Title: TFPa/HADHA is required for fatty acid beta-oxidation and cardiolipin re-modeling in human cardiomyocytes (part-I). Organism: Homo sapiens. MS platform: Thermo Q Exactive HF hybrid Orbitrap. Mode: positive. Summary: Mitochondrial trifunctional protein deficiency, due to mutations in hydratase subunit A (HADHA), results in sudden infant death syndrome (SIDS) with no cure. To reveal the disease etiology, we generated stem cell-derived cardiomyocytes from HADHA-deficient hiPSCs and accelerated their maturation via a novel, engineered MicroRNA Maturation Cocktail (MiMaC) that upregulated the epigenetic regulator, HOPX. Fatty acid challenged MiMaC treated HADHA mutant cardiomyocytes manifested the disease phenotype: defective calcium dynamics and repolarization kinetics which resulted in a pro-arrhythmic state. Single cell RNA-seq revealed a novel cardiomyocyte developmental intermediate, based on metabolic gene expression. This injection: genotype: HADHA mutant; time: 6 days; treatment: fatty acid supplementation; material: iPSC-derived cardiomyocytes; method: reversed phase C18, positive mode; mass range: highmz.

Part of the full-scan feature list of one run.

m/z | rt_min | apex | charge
1621.8541 | 8.96 | 5.3e4 | 1
1523.8965 | 8.96 | 4.7e4 | -
1474.0658 | 8.96 | 4.6e4 | -
1697.8153 | 8.96 | 3.8e4 | -
1632.3458 | 8.97 | 4.8e4 | 1
1577.8920 | 8.98 | 1.6e5 | -
1635.8529 | 8.98 | 1.1e5 | 1
1584.9136 | 8.98 | 1.1e5 | -
1554.9024 | 8.98 | 1.0e5 | -
1604.3661 | 8.98 | 8.7e4 | -
1411.9624 | 8.98 | 8.4e4 | -
1641.8706 | 8.98 | 7.9e4 | 1
1670.8229 | 8.98 | 6.0e4 | 1
1564.1018 | 8.98 | 6.0e4 | -
1561.8660 | 8.98 | 5.7e4 | 1
1625.8360 | 8.98 | 5.5e4 | -
1611.8552 | 8.98 | 5.2e4 | 1
1655.8407 | 8.98 | 4.9e4 | 1
1677.8285 | 8.98 | 4.5e4 | -
1623.3588 | 8.98 | 4.0e4 | 1
1582.3720 | 8.98 | 3.9e4 | -
1624.8596 | 8.98 | 3.7e4 | -
1712.7986 | 8.98 | 3.7e4 | -
1430.9970 | 8.98 | 3.6e4 | -
1600.9040 | 8.98 | 3.5e5 | -
1558.9155 | 8.98 | 2.9e5 | 1
1528.9344 | 8.98 | 2.7e5 | 2
1559.4147 | 8.98 | 2.1e5 | 1
1633.8422 | 8.98 | 1.7e5 | -
1658.8622 | 8.98 | 1.7e5 | 1
1557.9131 | 8.98 | 1.5e5 | -
1535.9241 | 8.98 | 1.5e5 | -
1514.9331 | 8.98 | 1.4e5 | -
1631.8404 | 8.98 | 1.4e5 | -
1515.4332 | 8.98 | 1.3e5 | -
1617.3703 | 8.98 | 1.1e5 | -
1617.8706 | 8.98 | 1.0e5 | -
1533.9073 | 8.98 | 9.4e4 | -
1586.8888 | 8.98 | 9.3e4 | 2
1674.8259 | 8.98 | 9.1e4 | -
1615.8753 | 8.98 | 9.0e4 | 2
1585.3835 | 8.98 | 8.5e4 | 1
1691.7977 | 8.98 | 8.0e4 | 1
1630.8751 | 8.98 | 7.6e4 | -
1569.8744 | 8.98 | 7.5e4 | -
1555.4048 | 8.98 | 7.3e4 | 2
1590.8709 | 8.98 | 7.3e4 | 1
1534.4104 | 8.98 | 7.1e4 | 1
1537.4180 | 8.98 | 7.1e4 | 2
1563.3896 | 8.98 | 7.0e4 | -
1564.8925 | 8.98 | 6.8e4 | 1
1525.4175 | 8.98 | 6.7e4 | 2
1645.3496 | 8.98 | 5.6e4 | 1
1613.3681 | 8.98 | 5.5e4 | 2
1640.8876 | 8.98 | 5.1e4 | -
1512.4148 | 8.98 | 4.9e4 | -
1676.3335 | 8.98 | 4.7e4 | -
1699.8280 | 8.98 | 4.7e4 | -
1561.3907 | 8.98 | 4.5e4 | 1
1567.4060 | 8.98 | 4.3e4 | -
1706.3144 | 8.98 | 4.2e4 | -
1683.8566 | 8.98 | 4.1e4 | -
1695.8124 | 8.98 | 4.0e4 | -
1626.3670 | 8.98 | 3.9e4 | 1
1643.3631 | 8.98 | 3.7e4 | -
1651.3491 | 8.98 | 3.5e4 | -
1524.9061 | 8.99 | 7.5e4 | 1
1606.3721 | 8.99 | 5.3e4 | 2
1664.8411 | 8.99 | 5.0e4 | -
1563.0990 | 8.99 | 3.9e4 | -
1578.4027 | 8.99 | 3.9e4 | 1
1603.8728 | 8.99 | 9.5e4 | -
1434.9498 | 8.99 | 6.3e4 | -
1614.3687 | 8.99 | 5.8e4 | 2
1652.8395 | 8.99 | 5.7e4 | 1
1573.4199 | 8.99 | 5.1e4 | -
1494.1803 | 8.99 | 4.9e4 | -
1634.3468 | 8.99 | 4.9e4 | -
1597.3837 | 8.99 | 4.3e4 | 2
1671.3306 | 8.99 | 3.6e4 | 1
1558.4126 | 9.00 | 1.9e5 | -
1602.9059 | 9.00 | 1.5e5 | -
1657.8571 | 9.00 | 1.3e5 | -
1616.8747 | 9.00 | 1.2e5 | -
1717.8172 | 9.00 | 1.0e5 | -
1618.3710 | 9.00 | 8.8e4 | -
1630.3800 | 9.00 | 7.9e4 | 1
1661.8667 | 9.00 | 7.8e4 | 1
1618.8792 | 9.00 | 7.6e4 | -
1595.8802 | 9.00 | 7.4e4 | 1
1579.8946 | 9.00 | 7.3e4 | -
1509.4651 | 9.00 | 6.9e4 | -
1647.3523 | 9.00 | 6.1e4 | -
1626.9091 | 9.00 | 5.6e4 | -
1536.4183 | 9.00 | 5.1e4 | 2
1644.8617 | 9.00 | 4.9e4 | 1
1677.3308 | 9.00 | 4.8e4 | 1
1675.3313 | 9.00 | 4.8e4 | 2
1747.7672 | 9.00 | 4.4e4 | 1
1703.8176 | 9.00 | 4.4e4 | 1
1778.7742 | 9.00 | 4.3e4 | -
1752.7677 | 9.00 | 4.2e4 | -
1700.8334 | 9.00 | 4.1e4 | 1
1773.7738 | 9.00 | 4.1e4 | -
1569.4095 | 9.00 | 3.8e4 | -
1520.4618 | 9.00 | 2.1e5 | 1
1522.9759 | 9.00 | 1.9e5 | 1
1543.4499 | 9.00 | 1.0e5 | -
1600.4012 | 9.00 | 8.3e4 | 1
1590.4247 | 9.00 | 7.5e4 | 1
1719.8157 | 9.00 | 5.5e4 | -
1598.8914 | 9.00 | 5.1e4 | -
1582.8713 | 9.00 | 5.0e4 | -
1548.4130 | 9.00 | 5.0e4 | -
1672.8205 | 9.00 | 4.8e4 | -
1658.3532 | 9.00 | 4.6e4 | 1
1707.8163 | 9.00 | 4.4e4 | -
1581.8892 | 9.00 | 3.6e4 | -
1762.7879 | 9.00 | 3.5e4 | -
1696.8186 | 9.00 | 3.5e4 | -
1570.9084 | 9.01 | 6.2e4 | 2
1688.8329 | 9.01 | 4.9e4 | -
1684.8633 | 9.01 | 4.6e4 | -
1711.7929 | 9.01 | 4.4e4 | -
1610.8466 | 9.01 | 4.3e4 | -
1635.3558 | 9.01 | 4.3e4 | 1
1714.8068 | 9.01 | 4.3e4 | -
1709.7977 | 9.01 | 3.5e4 | -
1621.8823 | 9.01 | 3.3e4 | -
1601.9049 | 9.02 | 2.9e5 | -
1718.8193 | 9.02 | 1.0e5 | -
1715.8133 | 9.02 | 7.9e4 | -
1457.0142 | 9.02 | 6.9e4 | -
1776.7785 | 9.02 | 6.8e4 | -
1539.9331 | 9.02 | 5.5e4 | 1
1684.8821 | 9.02 | 5.4e4 | -
1629.3794 | 9.02 | 4.8e4 | -
1686.8723 | 9.02 | 4.2e4 | -
1595.4290 | 9.02 | 4.0e4 | -
1742.8204 | 9.02 | 3.9e4 | 1
1628.9038 | 9.02 | 3.6e4 | -
1598.4030 | 9.02 | 3.6e4 | 1
1623.8751 | 9.02 | 3.3e4 | -
1542.4456 | 9.02 | 1.3e5 | -
1630.8823 | 9.02 | 5.6e4 | -
1599.9010 | 9.03 | 2.5e5 | -
1456.0113 | 9.03 | 1.5e5 | -
1438.9841 | 9.03 | 1.4e5 | 1
1544.9550 | 9.03 | 1.0e5 | -
1775.7758 | 9.03 | 6.2e4 | -
1584.9023 | 9.03 | 5.9e4 | -
1540.4313 | 9.03 | 3.9e4 | -
1683.8633 | 9.03 | 3.6e4 | -
1701.8418 | 9.03 | 3.4e4 | -
1744.8325 | 9.03 | 3.4e4 | -
1639.8984 | 9.03 | 3.3e4 | -
1676.8336 | 9.04 | 5.0e4 | -
1774.7739 | 9.04 | 4.3e4 | -
1568.8698 | 9.04 | 3.4e4 | -
1437.9808 | 9.04 | 1.6e5 | -
1459.9627 | 9.04 | 1.4e5 | 1
1716.8176 | 9.04 | 8.1e4 | -
1777.7784 | 9.04 | 4.8e4 | -
1373.9502 | 9.04 | 3.9e4 | 1
1833.7346 | 9.04 | 3.6e4 | 1
1644.8520 | 9.04 | 3.5e4 | -
1390.9757 | 9.04 | 3.4e4 | -
1720.8138 | 9.04 | 3.3e4 | -
1684.8619 | 9.05 | 4.1e4 | -
1395.9307 | 9.07 | 3.6e4 | 1
1546.9831 | 9.10 | 1.2e5 | -
1443.9245 | 9.10 | 1.1e5 | 1
1568.9678 | 9.10 | 1.0e5 | -
1466.9168 | 9.10 | 8.6e4 | -
1627.9255 | 9.10 | 5.4e4 | -
1523.8720 | 9.10 | 3.7e4 | -
1525.8764 | 9.11 | 3.3e4 | -
1547.9819 | 9.12 | 6.2e4 | 1
1519.0363 | 9.12 | 3.1e5 | -
1421.9467 | 9.12 | 2.6e5 | -
1524.9976 | 9.12 | 2.4e5 | -
1545.9821 | 9.12 | 1.3e5 | -
1504.0180 | 9.12 | 1.3e5 | 1
1465.9130 | 9.12 | 1.0e5 | -
1567.9637 | 9.12 | 1.0e5 | -
1569.9717 | 9.12 | 4.3e4 | -
1524.8749 | 9.12 | 3.7e4 | -
1399.9650 | 9.13 | 2.7e5 | 1
1422.9510 | 9.13 | 2.2e5 | -
1467.9236 | 9.13 | 8.4e4 | 1
1626.9257 | 9.13 | 6.5e4 | -
1685.8618 | 9.13 | 3.4e4 | -
1525.9994 | 9.13 | 1.3e5 | 1
1468.4293 | 9.15 | 3.5e4 | -
1609.8396 | 9.16 | 1.0e5 | 1
1627.9115 | 9.16 | 5.3e4 | -
1615.8708 | 9.16 | 3.8e4 | -
1457.4288 | 9.16 | 4.6e4 | 1
1665.7992 | 9.16 | 4.4e4 | 1
1549.8846 | 9.16 | 2.1e5 | 1
1517.4373 | 9.16 | 1.2e5 | -
1471.4469 | 9.16 | 7.4e4 | -
1575.3924 | 9.16 | 6.2e4 | -
1485.8972 | 9.16 | 6.1e4 | 1
1750.7598 | 9.16 | 4.2e4 | -
1726.7532 | 9.16 | 3.7e4 | 1
1532.8865 | 9.16 | 3.5e4 | -
1680.8367 | 9.16 | 3.4e4 | -
1580.8696 | 9.16 | 3.3e4 | -
1480.9322 | 9.17 | 1.1e5 | 2
1607.8397 | 9.17 | 9.6e4 | 1
1521.3948 | 9.17 | 6.5e4 | -
1550.3843 | 9.17 | 5.4e4 | 1
1623.8612 | 9.17 | 4.5e4 | -
1580.3638 | 9.17 | 3.9e4 | -
1602.4001 | 9.17 | 3.4e4 | -
1492.4310 | 9.17 | 1.3e5 | -
1470.4436 | 9.18 | 1.3e5 | -
1593.3733 | 9.18 | 6.8e4 | 1
1751.7686 | 9.18 | 4.6e4 | 1
1501.9125 | 9.18 | 4.4e4 | -
1489.4259 | 9.18 | 3.7e4 | -
1532.4503 | 9.18 | 3.7e4 | -
1706.8135 | 9.18 | 3.3e4 | -
1506.4421 | 9.19 | 2.5e5 | -
1552.8913 | 9.19 | 1.1e5 | -
1530.4410 | 9.19 | 1.0e5 | -
1491.4361 | 9.19 | 8.3e4 | -
1564.3947 | 9.19 | 7.8e4 | -
1562.8897 | 9.19 | 7.7e4 | -
1463.9236 | 9.19 | 5.7e4 | 1
1591.4025 | 9.19 | 5.1e4 | -
1695.8177 | 9.19 | 5.0e4 | 1
1543.4348 | 9.19 | 4.9e4 | -
1628.8341 | 9.19 | 3.9e4 | -
1592.3649 | 9.19 | 3.7e4 | -
1559.9212 | 9.19 | 7.5e4 | -
1570.3741 | 9.19 | 3.4e4 | 1
1678.3424 | 9.19 | 3.3e4 | -
1533.9078 | 9.19 | 1.2e5 | 2
1565.8895 | 9.19 | 7.9e4 | -
1502.9183 | 9.19 | 7.9e4 | -
1581.3726 | 9.19 | 4.3e4 | -
1645.8680 | 9.19 | 3.5e4 | -
1505.9355 | 9.20 | 3.5e5 | -
1416.9915 | 9.20 | 3.4e5 | 1
1520.0420 | 9.20 | 3.0e5 | 1
1484.4550 | 9.20 | 2.5e5 | -
1482.9503 | 9.20 | 2.5e5 | 2
1637.8695 | 9.20 | 1.1e5 | -
1565.4012 | 9.20 | 1.1e5 | 1
1569.8779 | 9.20 | 1.1e5 | -
1526.4321 | 9.20 | 9.7e4 | -
1563.3891 | 9.20 | 8.5e4 | 2
1556.4133 | 9.20 | 7.4e4 | -
1472.4596 | 9.20 | 7.1e4 | -
1545.9052 | 9.20 | 5.8e4 | 2
1602.3720 | 9.20 | 5.4e4 | 1
1610.8577 | 9.20 | 5.1e4 | -
1545.0537 | 9.20 | 5.0e4 | 1
1510.4108 | 9.20 | 5.0e4 | -
1719.8243 | 9.20 | 5.0e4 | -
1664.8377 | 9.20 | 4.8e4 | -
1514.0863 | 9.20 | 4.8e4 | -
1597.8900 | 9.20 | 4.7e4 | -
1532.4291 | 9.20 | 4.6e4 | -
1585.3793 | 9.20 | 4.6e4 | -
1539.3962 | 9.20 | 4.3e4 | -
1540.8940 | 9.20 | 4.2e4 | -
1499.4160 | 9.20 | 3.7e4 | 1
1611.3601 | 9.20 | 3.4e4 | -
1515.4343 | 9.21 | 2.4e5 | 1
1521.4563 | 9.21 | 6.9e4 | -
1587.3902 | 9.21 | 6.1e4 | -
1528.0157 | 9.21 | 4.8e4 | -
1513.9267 | 9.21 | 1.8e5 | -
1453.2071 | 9.21 | 1.7e5 | -
1486.4669 | 9.21 | 1.3e5 | -
1552.3986 | 9.21 | 1.1e5 | -
1501.4301 | 9.21 | 8.2e4 | 1
1635.3558 | 9.21 | 7.4e4 | 1
1469.2996 | 9.21 | 7.2e4 | -
1582.3801 | 9.21 | 6.4e4 | 1
1480.4335 | 9.21 | 5.1e4 | -
1583.8798 | 9.21 | 4.8e4 | -
1301.9186 | 9.21 | 4.4e4 | -
1504.9354 | 9.22 | 3.4e5 | 2
1457.0110 | 9.22 | 2.3e5 | 1
1470.1243 | 9.22 | 2.0e5 | -
1469.2340 | 9.22 | 1.8e5 | -
1484.9622 | 9.22 | 1.7e5 | 1
1493.4426 | 9.22 | 1.6e5 | -
1554.1165 | 9.22 | 1.5e5 | -
1541.1035 | 9.22 | 1.4e5 | -
1585.9214 | 9.22 | 1.2e5 | -
1564.8907 | 9.22 | 1.2e5 | -
1590.8842 | 9.22 | 1.2e5 | 1
1570.8828 | 9.22 | 1.2e5 | -
1433.9827 | 9.22 | 1.2e5 | 1
1512.4251 | 9.22 | 1.1e5 | 1
1603.9106 | 9.22 | 1.0e5 | -
1554.9051 | 9.22 | 1.0e5 | 1
1503.4314 | 9.22 | 9.5e4 | 2
1471.2378 | 9.22 | 9.1e4 | -
1788.2336 | 9.22 | 8.3e4 | 1
1452.2663 | 9.22 | 7.3e4 | -
1527.4227 | 9.22 | 7.1e4 | -
1555.4085 | 9.22 | 6.6e4 | 2
1523.8972 | 9.22 | 6.1e4 | -
1630.8489 | 9.22 | 6.0e4 | -
1469.4341 | 9.22 | 4.5e4 | -
1452.2024 | 9.23 | 1.9e5 | -
1474.1896 | 9.23 | 1.4e5 | 1
1561.9087 | 9.23 | 5.7e4 | -
1604.8740 | 9.23 | 5.4e4 | -
1584.8765 | 9.23 | 5.2e4 | -
1526.0843 | 9.23 | 4.2e4 | 1
1512.9256 | 9.23 | 2.8e5 | -
1539.0977 | 9.23 | 2.2e5 | 1
1485.4677 | 9.23 | 2.0e5 | -
1470.2364 | 9.23 | 1.7e5 | -
1579.9060 | 9.23 | 1.5e5 | -
1553.1162 | 9.23 | 1.4e5 | -
1454.0965 | 9.23 | 1.1e5 | -
1522.4069 | 9.23 | 9.9e4 | 2
1606.3776 | 9.23 | 9.7e4 | -
1511.4222 | 9.23 | 8.8e4 | -
1454.2079 | 9.23 | 8.7e4 | -
1567.8935 | 9.23 | 7.5e4 | 1
1486.9673 | 9.23 | 5.9e4 | -
1790.2441 | 9.23 | 5.8e4 | -
1549.4266 | 9.24 | 1.0e5 | -
1555.1172 | 9.24 | 6.8e4 | -
1514.4267 | 9.24 | 5.7e4 | -
1504.4430 | 9.24 | 2.3e5 | -
1499.0558 | 9.24 | 1.0e5 | -
1553.3973 | 9.24 | 7.6e4 | 1
1525.4225 | 9.24 | 7.2e4 | -
1470.2995 | 9.24 | 6.7e4 | -
1525.9162 | 9.24 | 6.6e4 | -
1300.9116 | 9.24 | 6.0e4 | -
1453.1599 | 9.25 | 2.5e5 | -
1544.4116 | 9.25 | 1.2e5 | -
1556.9194 | 9.25 | 8.6e4 | -
1487.4658 | 9.25 | 3.9e4 | -
1643.8794 | 9.26 | 6.9e4 | -
1566.8986 | 9.27 | 8.2e4 | 1
1511.9229 | 9.27 | 2.6e5 | -
1615.8974 | 9.27 | 9.3e4 | -
1557.9190 | 9.27 | 7.4e4 | 1
1623.8713 | 9.27 | 6.0e4 | -
1628.3817 | 9.27 | 5.1e4 | -
1664.3372 | 9.27 | 5.0e4 | -
1414.9778 | 9.27 | 4.2e4 | -
1435.9700 | 9.27 | 3.8e4 | -
1607.3842 | 9.27 | 1.0e5 | -
1595.8884 | 9.27 | 8.2e4 | -
1607.8868 | 9.27 | 7.5e4 | 1
1563.3926 | 9.27 | 5.9e4 | -
1546.9095 | 9.28 | 1.9e5 | 2
1693.8132 | 9.28 | 1.1e5 | 1
1528.4400 | 9.28 | 1.1e5 | -
1586.9262 | 9.28 | 9.4e4 | -
1553.9030 | 9.28 | 8.1e4 | -
1613.8672 | 9.28 | 6.0e4 | -
1567.4132 | 9.28 | 5.4e4 | 2
1678.3444 | 9.28 | 5.0e4 | -
1514.9322 | 9.28 | 2.1e5 | -
1576.3984 | 9.28 | 1.7e5 | 1
1580.9080 | 9.28 | 1.0e5 | 1
1524.4180 | 9.28 | 9.2e4 | -
1605.3770 | 9.28 | 8.9e4 | 2
1565.8958 | 9.28 | 8.6e4 | -
1571.8853 | 9.28 | 8.5e4 | 1
1587.3988 | 9.28 | 8.2e4 | -
1545.4104 | 9.28 | 8.2e4 | -
1526.9144 | 9.28 | 7.8e4 | 1
1748.3544 | 9.28 | 7.7e4 | 1
1536.9249 | 9.28 | 7.6e4 | -
1593.8829 | 9.28 | 7.4e4 | -
1574.3910 | 9.28 | 7.3e4 | -
1557.4147 | 9.28 | 7.1e4 | 1
1648.8690 | 9.28 | 6.9e4 | -
1454.0962 | 9.28 | 6.7e4 | -
1676.8427 | 9.28 | 6.5e4 | -
1499.4632 | 9.28 | 6.5e4 | -
1537.4231 | 9.28 | 5.7e4 | -
1644.8756 | 9.28 | 5.5e4 | 1
1615.3762 | 9.28 | 5.5e4 | 1
1628.8498 | 9.28 | 5.3e4 | 1
1584.3839 | 9.28 | 5.1e4 | -
1665.3408 | 9.28 | 4.7e4 | -
1413.9755 | 9.28 | 4.3e4 | -
1612.3911 | 9.28 | 3.8e4 | -
1498.0498 | 9.28 | 3.2e5 | -
1633.8542 | 9.28 | 1.7e5 | 1
1590.4099 | 9.28 | 1.5e5 | -
1691.8161 | 9.28 | 8.2e4 | -
1596.8905 | 9.28 | 7.9e4 | 1
1608.3866 | 9.28 | 5.0e4 | -
